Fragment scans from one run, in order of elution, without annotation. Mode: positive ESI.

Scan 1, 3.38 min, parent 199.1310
ProductMz	93.069	101.057	116.018	123.937	130.015	135.943	156.142	159.008	161.983	162.938	167.852	173.986	174.083	174.974	174.995	177.190	177.975	181.003	181.104	182.120	183.153	184.121	199.132
INTENSITY	0.071	0.051	0.035	0.039	0.011	0.064	0.137	0.056	0.036	0.053	0.033	0.052	0.038	0.058	0.051	0.018	0.045	0.017	0.034	0.050	0.140	0.068	1.000

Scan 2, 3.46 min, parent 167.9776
ProductMz	84.959	86.963	97.991	116.965	121.969	124.088	125.082	126.955	126.997	128.021	142.963	144.002	149.972	150.016	151.099	155.989	167.979
INTENSITY	1.000	0.508	0.246	0.394	0.320	0.377	0.426	0.533	0.229	0.631	0.320	0.443	0.517	0.328	0.312	0.492	0.828

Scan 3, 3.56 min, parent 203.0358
ProductMz	81.069	82.026	84.959	97.995	119.957	130.087	133.978	138.015	143.997	144.099	158.986	159.972	160.927	160.967	161.093	161.965	162.011	163.002	163.960	174.083	179.026	180.025	183.020	194.807	198.006	200.098	203.040
INTENSITY	0.431	0.304	0.902	0.579	0.510	0.716	0.206	0.431	0.843	0.471	0.363	0.579	0.363	0.333	0.451	0.529	1.000	0.225	0.520	0.549	0.412	0.471	0.490	0.500	0.216	0.627	0.265

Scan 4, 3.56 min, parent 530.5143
ProductMz	133.089	210.106	213.858	254.104	278.124	294.984	300.917	312.867	332.214	343.137	352.108	352.802	359.273	373.775	374.182	383.882	424.852	435.072	445.140	449.859	468.957	473.082	474.177	478.051	490.010	490.472	490.974	491.384	494.876	503.061	507.490	508.507	510.019	514.943	519.013	519.510
INTENSITY	0.467	0.533	0.619	0.371	0.476	0.467	0.124	0.438	0.152	0.486	0.381	0.114	0.514	0.200	0.219	0.467	0.543	0.448	0.419	0.381	0.476	0.286	0.400	0.324	0.143	0.105	0.352	0.533	0.276	0.162	0.133	0.476	0.324	0.514	1.000	0.390

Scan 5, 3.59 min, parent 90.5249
ProductMz	79.016	88.022	88.120
INTENSITY	1.000	0.923	0.093

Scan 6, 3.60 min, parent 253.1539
ProductMz	97.987	113.064	115.037	123.124	133.972	142.970	149.004	151.977	159.954	172.096	173.098	175.114	176.038	194.081	194.189	195.004	195.040	207.054	210.221	212.017	213.013	217.771	218.129	219.124	225.051	230.000	231.991	232.042	235.146	246.214	246.951
INTENSITY	0.382	0.402	0.049	0.480	0.706	0.539	0.510	0.431	0.177	0.579	0.343	0.980	0.314	0.314	0.245	0.461	0.490	0.451	0.363	0.637	0.510	0.049	0.471	0.422	0.539	0.353	0.196	0.569	1.000	0.049	0.461

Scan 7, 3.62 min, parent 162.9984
ProductMz	80.941	84.959	102.972	116.966	119.044	128.043	128.965	137.051	138.973	139.988	140.073	144.001	144.044	145.995	146.058	148.029	160.075	162.996
INTENSITY	0.675	0.520	0.481	0.416	0.714	0.896	0.442	0.662	0.545	0.533	0.909	0.611	0.741	0.624	0.818	0.585	0.714	1.000

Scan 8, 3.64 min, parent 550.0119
ProductMz	115.960	133.971	232.855	248.914	269.204	286.980	296.101	298.879	320.761	345.054	358.933	395.012	406.113	411.500	415.985	433.943	457.234	458.152	459.358	461.995	463.826	491.158	519.001	519.042	519.504	519.790	526.496	526.994	527.492	527.988	528.963	532.297	536.982	545.950	548.337
INTENSITY	0.440	0.449	0.367	0.404	0.569	0.321	0.440	0.284	0.504	0.385	0.321	0.349	0.376	0.624	0.321	0.321	0.449	0.193	0.239	0.404	0.349	0.239	1.000	0.422	0.395	0.293	0.376	0.440	0.477	0.890	0.349	0.560	0.376	0.358	0.395

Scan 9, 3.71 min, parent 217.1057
ProductMz	87.039	119.046	124.937	132.047	133.969	143.997	157.026	158.082	166.800	169.987	172.944	176.928	176.976	189.092	191.010	194.943	198.953	208.031	214.183	217.105
INTENSITY	0.103	0.029	0.032	0.111	0.229	0.100	0.166	0.129	0.045	0.129	0.164	0.045	0.137	0.150	0.100	0.129	0.069	0.013	0.032	1.000

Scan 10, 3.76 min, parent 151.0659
ProductMz	80.988	89.058	126.972	128.021	129.931	129.954	131.942	134.084	137.056	140.059	146.032	147.984	151.067
INTENSITY	0.250	0.603	0.485	1.000	0.412	0.338	0.853	0.735	0.323	0.941	0.588	0.662	0.618

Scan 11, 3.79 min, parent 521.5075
ProductMz	186.112	193.145	204.959	236.962	242.878	246.913	307.056	312.961	314.885	332.891	334.922	337.953	344.851	359.092	362.827	367.847	369.111	370.992	377.465	380.791	404.488	419.260	420.845	427.869	442.488	451.491	453.954	466.974	472.010	477.155	479.142	482.224	483.307	498.488	501.411	507.505
INTENSITY	0.275	0.542	0.156	0.385	0.542	0.257	0.422	0.560	0.495	0.413	0.367	0.266	0.312	0.385	0.367	0.303	0.293	0.284	0.624	0.404	0.431	0.257	0.321	0.257	0.339	0.514	0.248	0.477	0.367	0.128	0.376	0.514	0.413	0.569	0.504	1.000

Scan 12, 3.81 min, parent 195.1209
ProductMz	89.058	98.983	121.069	133.091	136.072	137.077	144.966	153.947	163.044	167.039	171.959	195.123
INTENSITY	0.541	0.099	0.577	0.685	0.522	0.595	0.432	0.406	0.928	0.487	0.378	1.000

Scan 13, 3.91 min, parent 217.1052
ProductMz	83.084	111.079	115.073	147.989	155.813	158.083	163.146	164.074	164.156	168.920	172.101	173.111	174.995	176.999	177.982	181.155	188.081	190.069	192.971	194.944	194.965	198.185	217.105
INTENSITY	0.122	0.084	0.119	0.106	0.011	0.104	0.062	0.049	0.100	0.095	0.119	0.075	0.066	0.115	0.091	0.077	0.137	0.053	0.133	0.128	0.100	0.091	1.000

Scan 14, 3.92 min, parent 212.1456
ProductMz	84.024	91.052	97.989	115.073	116.000	125.986	126.011	151.113	151.823	151.970	157.031	164.997	167.106	190.003	190.996	193.005	195.122	212.144
INTENSITY	0.575	0.448	0.678	0.368	0.540	1.000	0.264	0.506	0.057	0.391	0.402	0.471	0.391	0.310	0.563	0.356	0.621	0.598

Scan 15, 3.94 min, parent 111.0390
ProductMz	79.016	87.002	88.022	88.888	90.008	90.929	90.950	90.973	92.929	96.010	96.864	96.962	97.007	97.028	97.877	99.015	100.013	100.032	102.947	104.923	109.038	111.036
INTENSITY	0.414	0.625	0.517	0.074	0.301	0.291	0.301	0.074	0.025	0.310	0.094	0.143	0.276	1.000	0.128	0.301	0.236	0.473	0.177	0.025	0.089	0.286

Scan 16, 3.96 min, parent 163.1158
ProductMz	84.960	109.019	119.007	120.967	121.969	122.974	139.960	139.983	140.005	141.979	142.142	144.007	144.994	148.964	149.065	151.069	163.116
INTENSITY	0.283	0.181	0.157	0.271	0.331	0.217	0.114	1.000	0.187	0.241	0.211	0.319	0.235	0.199	0.349	0.578	0.922

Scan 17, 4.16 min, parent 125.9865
ProductMz	84.959	108.911	109.073	109.096	115.045	124.037	124.052
INTENSITY	1.000	0.203	0.359	0.477	0.734	0.539	0.531

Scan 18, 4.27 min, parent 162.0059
ProductMz	102.970	104.006	107.048	115.966	127.008	132.955	135.080	139.982	140.025	143.997	148.810
INTENSITY	0.825	0.524	0.984	0.571	0.841	0.524	0.984	0.635	0.635	1.000	0.079

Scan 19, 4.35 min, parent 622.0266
ProductMz	167.038	191.953	228.905	268.255	268.757	268.978	269.921	274.949	284.975	291.007	292.903	311.965	317.864	333.945	361.385	365.862	372.943	393.976	413.085	430.713	433.983	437.174	442.800	459.122	474.755	478.953	489.087	497.748	506.820	520.005	525.209	538.870	540.028	550.778	558.020	622.027
INTENSITY	0.213	0.119	0.168	0.129	0.147	0.136	0.108	0.213	0.182	0.112	0.182	0.178	0.175	0.122	0.196	0.126	0.122	0.112	0.189	0.161	0.175	0.140	0.108	0.157	0.115	0.171	0.119	0.143	0.126	0.213	0.122	0.129	0.136	0.143	0.119	1.000

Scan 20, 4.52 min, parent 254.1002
ProductMz	84.956	149.137	152.976	154.970	163.903	172.096	173.088	186.025	186.139	194.003	194.080	196.105	214.011	214.118	215.115	218.029	224.947	227.171	232.024	232.133	238.148	239.152	250.072	254.099
INTENSITY	0.088	0.363	0.256	0.438	0.112	1.000	0.150	0.256	0.475	0.219	0.500	0.062	0.269	0.213	0.344	0.231	0.256	0.031	0.269	0.275	0.288	0.244	0.406	0.775

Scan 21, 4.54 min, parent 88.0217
ProductMz	86.961
INTENSITY	1.000

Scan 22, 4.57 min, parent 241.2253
ProductMz	101.940	112.952	153.086	155.011	172.095	180.951	181.079	184.795	189.044	198.228	202.014	217.063	224.231	241.225
INTENSITY	0.178	0.202	0.237	0.174	0.217	0.245	0.186	0.020	0.225	0.269	0.190	0.170	0.209	1.000

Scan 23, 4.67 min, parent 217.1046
ProductMz	117.985	133.968	135.969	157.971	169.976	174.994	178.011	188.100	194.942	195.087	201.038	217.104
INTENSITY	0.020	0.184	0.176	0.234	0.152	0.191	0.121	0.285	0.168	0.152	0.059	1.000

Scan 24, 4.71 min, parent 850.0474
ProductMz	136.071	185.949	199.943	226.078	237.961	246.920	291.901	299.921	436.785	442.417	462.978	503.948	522.735	527.186	529.146	538.273	543.966	566.957	583.964	635.992	636.960	661.375	675.989	690.678	699.863	709.765	713.350	732.110	735.708	742.936	751.915	759.846	808.000	809.003	810.003	850.037
INTENSITY	0.217	0.226	0.199	0.177	0.226	0.158	0.167	0.181	0.267	0.281	0.172	0.217	0.186	0.190	0.190	0.217	0.167	0.217	0.177	0.244	0.195	0.163	0.213	0.167	0.204	0.186	0.163	0.317	0.204	0.190	0.172	0.226	1.000	0.299	0.172	0.226

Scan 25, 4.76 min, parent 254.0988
ProductMz	80.945	85.102	97.065	98.985	112.070	131.926	133.081	134.964	135.968	139.069	152.974	157.030	162.000	172.094	172.210	173.098	173.129	175.039	176.021	199.114	203.127	205.999	212.009	212.930	214.125	214.995	215.120	217.979	220.124	230.014	231.993	232.023	235.208	239.081	247.898	254.098
INTENSITY	0.264	0.350	0.322	0.414	0.300	0.257	0.579	0.371	0.329	0.343	0.379	0.243	0.164	0.864	0.322	0.521	0.293	0.236	0.371	0.307	0.286	0.350	0.314	0.414	0.364	0.371	0.179	0.214	0.314	0.343	0.343	0.243	0.407	0.336	0.229	1.000

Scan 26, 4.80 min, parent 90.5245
ProductMz	79.016	88.022	88.083
INTENSITY	0.810	1.000	0.107

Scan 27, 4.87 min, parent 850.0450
ProductMz	245.939	246.997	261.959	299.927	324.908	345.974	359.935	409.944	442.796	460.994	523.944	530.761	530.893	543.951	552.876	582.508	582.758	594.818	602.914	622.986	628.622	636.086	652.741	655.970	673.686	705.833	764.197	772.745	786.100	797.771	807.993	808.086	808.989	809.036	809.978	846.650
INTENSITY	0.295	0.262	0.312	0.394	0.492	0.303	0.279	0.467	0.328	0.353	0.328	0.328	0.262	0.303	0.328	0.312	0.271	0.287	0.369	0.361	0.353	0.344	0.328	0.312	0.353	0.344	0.361	0.295	0.418	0.312	1.000	0.336	0.615	0.426	0.369	0.312

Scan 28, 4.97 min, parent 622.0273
ProductMz	177.012	251.048	254.100	254.931	254.953	257.882	266.990	269.935	281.166	285.916	287.941	312.820	314.927	327.965	333.944	356.823	364.833	413.972	434.851	435.187	441.823	450.803	483.206	499.010	504.961	510.858	517.078	518.109	521.023	535.936	540.006	551.219	605.305	620.400	620.479	622.029
INTENSITY	0.124	0.193	0.138	0.090	0.121	0.076	0.172	0.069	0.159	0.148	0.145	0.110	0.131	0.121	0.152	0.097	0.145	0.114	0.141	0.093	0.100	0.152	0.117	0.135	0.141	0.090	0.128	0.159	0.028	0.048	0.183	0.183	0.093	0.128	0.041	1.000

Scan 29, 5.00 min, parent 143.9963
ProductMz	83.023	97.062	101.071	102.969	104.008	121.969	122.020	125.988	132.960	141.072	141.919	143.994
INTENSITY	0.461	0.294	0.500	0.745	0.392	0.471	1.000	0.441	0.363	0.500	0.049	0.157

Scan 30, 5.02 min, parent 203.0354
ProductMz	84.961	87.039	97.986	101.950	101.982	109.099	116.002	124.941	130.058	130.092	142.946	142.998	143.995	160.962	161.980	169.085	178.997	180.018	187.027	190.996
INTENSITY	0.556	0.511	0.467	0.367	0.400	0.600	0.844	0.411	0.478	1.000	0.411	0.522	0.478	0.711	0.678	0.489	0.611	0.478	0.267	0.456

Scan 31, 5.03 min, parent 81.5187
ProductMz	79.017
INTENSITY	1.000

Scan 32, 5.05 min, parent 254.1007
ProductMz	87.042	119.085	123.875	145.904	158.023	169.127	172.097	173.101	188.174	194.077	195.079	195.124	196.096	208.980	212.003	212.951	213.017	214.002	214.119	218.044	227.198	229.788	229.993	230.908	231.044	232.024	234.870	235.132	239.152	242.915	248.001	254.099
INTENSITY	0.301	0.237	0.249	0.029	0.260	0.324	1.000	0.399	0.121	0.225	0.254	0.335	0.260	0.237	0.208	0.277	0.387	0.306	0.185	0.191	0.358	0.370	0.341	0.249	0.243	0.220	0.214	0.202	0.543	0.277	0.156	0.942

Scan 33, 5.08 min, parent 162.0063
ProductMz	84.957	98.957	110.987	117.981	118.877	125.986	139.982	140.028	141.994	143.991	149.072	162.009
INTENSITY	0.350	0.343	0.385	0.364	0.378	0.399	0.644	0.371	0.252	0.406	0.371	1.000

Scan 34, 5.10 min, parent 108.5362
ProductMz	87.002	88.022	96.003	97.030	105.028	106.031
INTENSITY	0.803	0.885	0.344	0.902	0.967	1.000

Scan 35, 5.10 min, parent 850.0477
ProductMz	83.021	136.078	154.082	179.111	203.986	228.914	251.817	269.041	326.728	344.940	362.933	393.137	394.154	411.850	443.957	447.941	451.973	452.907	484.807	531.870	563.969	565.084	584.363	613.747	649.251	675.975	677.258	682.842	686.171	728.697	803.848	807.989	809.014	810.004	820.699	827.480
INTENSITY	0.356	0.500	0.449	0.271	0.339	0.331	0.280	0.398	0.305	0.313	0.347	0.339	0.449	0.407	0.542	0.365	0.356	0.288	0.331	0.339	0.449	0.398	0.297	0.398	0.305	0.288	0.331	0.466	0.331	0.373	0.500	1.000	0.458	0.305	0.500	0.305

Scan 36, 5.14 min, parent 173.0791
ProductMz	88.010	114.091	115.090	117.015	120.022	131.933	132.009	132.979	147.038	150.010	150.040	159.045	173.081
INTENSITY	0.193	1.000	0.185	0.256	0.555	0.219	0.307	0.231	0.227	0.244	0.248	0.185	0.643

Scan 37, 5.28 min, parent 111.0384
ProductMz	79.017	81.029	83.026	87.004	88.023	96.009	97.009	97.028	99.014	99.109	100.026	106.035	109.016
INTENSITY	0.595	0.043	0.595	0.655	0.457	0.466	0.440	0.655	1.000	0.302	0.578	0.207	0.250

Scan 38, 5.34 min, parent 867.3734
ProductMz	107.965	167.060	173.080	308.934	437.194	451.176	451.281	453.036	453.169	454.171	454.471	455.107	455.172	458.766	459.691	466.738	475.538	492.795	498.767	500.780	505.803	506.585	576.705	589.219	596.995	623.977	662.748	687.569	693.091	695.647	726.914	741.285	766.956	785.997	798.454	856.430
INTENSITY	0.046	0.049	0.049	0.043	0.075	0.042	0.052	0.042	1.000	0.399	0.044	0.040	0.187	0.035	0.039	0.040	0.037	0.095	0.038	0.046	0.045	0.048	0.047	0.041	0.036	0.056	0.046	0.040	0.041	0.057	0.037	0.043	0.044	0.042	0.056	0.040

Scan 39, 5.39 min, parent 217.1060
ProductMz	88.960	133.969	148.025	172.085	174.961	176.091	176.970	177.980	183.995	189.122	217.106
INTENSITY	0.103	0.231	0.164	0.026	0.179	0.272	0.190	0.251	0.267	0.149	1.000

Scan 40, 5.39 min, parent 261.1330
ProductMz	87.071	161.983	172.939	177.055	184.097	189.083	194.929	197.017	198.006	202.989	203.028	204.004	222.043	243.120	243.238	257.714	261.132
INTENSITY	0.018	0.196	0.200	0.084	0.142	0.160	0.044	0.095	0.051	0.196	0.204	0.124	0.207	0.146	0.044	0.109	1.000

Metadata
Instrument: maXis
This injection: method: C18 reversed-phase, positive mode, maXis; run type: blank
Data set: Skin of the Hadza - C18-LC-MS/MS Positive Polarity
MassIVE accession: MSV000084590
